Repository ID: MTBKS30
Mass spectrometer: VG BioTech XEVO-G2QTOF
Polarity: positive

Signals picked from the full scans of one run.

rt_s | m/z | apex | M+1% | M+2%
341 | 145.049 | 2.5e2 | - | -
341 | 481.240 | 1.4e2 | - | -
342 | 281.159 | 7.6e2 | - | -
342 | 127.038 | 6.2e2 | - | -
342 | 365.143 | 5.1e2 | - | -
342 | 1009.548 | 3.0e2 | - | -
342 | 552.228 | 1.8e2 | - | -
343 | 991.533 | 6.5e2 | - | -
343 | 501.323 | 6.3e2 | - | -
343 | 273.222 | 5.3e2 | - | -
343 | 1070.488 | 1.7e2 | - | -
346 | 551.234 | 5.1e2 | - | -
346 | 171.101 | 4.8e2 | - | -
346 | 1353.603 | 3.9e2 | - | -
346 | 1334.573 | 3.2e2 | - | -
346 | 109.101 | 2.6e2 | - | -
346 | 1186.470 | 1.5e2 | - | -
348 | 602.256 | 6.6e2 | 31 | -
348 | 217.195 | 5.5e2 | - | -
348 | 397.216 | 5.0e2 | - | -
348 | 766.375 | 4.4e2 | - | -
348 | 1351.636 | 4.4e2 | - | -
348 | 287.233 | 3.9e2 | - | -
348 | 125.057 | 2.1e2 | - | -
348 | 447.217 | 2.1e2 | - | -
348 | 571.224 | 2.1e2 | - | -
348 | 145.099 | 2.1e2 | - | -
348 | 1422.592 | 1.5e2 | - | -
349 | 937.506 | 7.2e2 | 61 | -
349 | 1169.969 | 6.9e2 | - | -
349 | 955.511 | 5.7e2 | 62 | -
349 | 1056.479 | 5.4e2 | - | -
349 | 919.499 | 5.3e2 | - | -
349 | 151.075 | 4.9e2 | - | -
349 | 107.084 | 4.2e2 | - | -
349 | 95.084 | 3.2e2 | - | -
349 | 109.065 | 3.2e2 | - | -
349 | 1462.577 | 2.7e2 | - | -
349 | 319.182 | 2.5e2 | - | -
349 | 413.203 | 2.4e2 | - | -
